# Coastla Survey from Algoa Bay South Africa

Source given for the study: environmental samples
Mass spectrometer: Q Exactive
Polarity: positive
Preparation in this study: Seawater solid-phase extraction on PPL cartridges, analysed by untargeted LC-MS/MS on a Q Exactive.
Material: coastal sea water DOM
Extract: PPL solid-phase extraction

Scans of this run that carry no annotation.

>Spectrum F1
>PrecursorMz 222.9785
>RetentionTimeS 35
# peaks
84.960;0.02,86.993;0.06,87.994;0.04,100.025;0.06,101.025;0.04,105.004;0.08,106.004;0.07,110.009;0.06,111.010;0.05,128.019;0.36
129.020;0.40,146.030;0.04,147.031;0.04,181.916;0.02,181.961;0.08,198.926;0.09,199.927;1.00,216.936;0.06,217.937;0.65,222.977;0.06

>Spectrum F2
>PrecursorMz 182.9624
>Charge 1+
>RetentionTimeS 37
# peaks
82.946;0.07,86.993;0.03,100.981;0.07,105.004;0.12,117.991;0.40,118.992;1.00,134.999;0.11,136.001;0.19,137.002;0.50,139.123;0.03
142.008;0.04,142.035;0.04,151.081;0.03,155.019;0.04,160.018;0.06,162.994;0.07,173.029;0.06

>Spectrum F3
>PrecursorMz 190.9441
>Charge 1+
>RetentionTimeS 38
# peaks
77.042;0.12,80.948;0.61,82.945;0.14,84.960;0.15,86.993;0.14,105.003;0.29,123.015;0.07,131.001;0.08,134.023;0.05,152.965;0.11
170.974;0.08,180.960;1.00,181.021;0.08,190.944;0.10

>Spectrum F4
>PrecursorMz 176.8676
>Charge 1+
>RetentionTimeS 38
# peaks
80.948;1.00,82.945;0.45,136.001;0.12,149.012;0.06,154.012;0.08

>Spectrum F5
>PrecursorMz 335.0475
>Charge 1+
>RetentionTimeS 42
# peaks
80.948;0.15,155.016;0.03,172.983;0.23,177.001;0.04,190.993;0.07,197.027;0.04,209.027;0.03,242.988;0.03,260.998;0.03,277.089;1.00
299.058;0.03

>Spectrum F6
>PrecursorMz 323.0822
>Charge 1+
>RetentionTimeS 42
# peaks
103.024;0.02,133.035;0.19,151.045;0.04,157.035;0.03,161.029;1.00,175.045;0.30,179.040;0.02,187.045;0.11,199.045;0.03,201.060;0.03
217.056;0.14,231.035;0.04,259.066;0.06,277.077;0.06,295.087;0.04,323.082;0.28

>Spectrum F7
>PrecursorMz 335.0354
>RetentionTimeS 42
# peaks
80.948;0.16,155.016;0.04,172.983;0.27,177.001;0.04,190.993;0.09,197.027;0.05,209.027;0.03,242.988;0.03,260.998;0.04,277.089;1.00
299.058;0.04,335.035;0.11

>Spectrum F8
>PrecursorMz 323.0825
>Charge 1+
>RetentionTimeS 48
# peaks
80.948;0.07,82.946;0.03,103.024;0.03,133.035;0.19,151.045;0.04,157.035;0.03,161.029;1.00,175.045;0.32,179.040;0.03,187.045;0.13
199.046;0.03,201.061;0.05,211.047;0.03,217.056;0.13,231.035;0.04,259.066;0.05,277.077;0.05,295.087;0.05,323.082;0.28

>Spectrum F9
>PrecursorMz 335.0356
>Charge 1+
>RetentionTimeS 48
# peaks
80.948;0.22,82.945;0.03,90.977;0.02,155.017;0.04,172.983;0.28,177.001;0.04,190.993;0.08,197.027;0.05,209.027;0.04,229.004;0.04
242.988;0.03,260.999;0.05,277.089;1.00,299.058;0.07,335.035;0.12

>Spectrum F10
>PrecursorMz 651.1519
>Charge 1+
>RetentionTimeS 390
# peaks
465.463;0.04,559.158;0.12,587.154;1.00,596.610;0.05,651.150;0.48
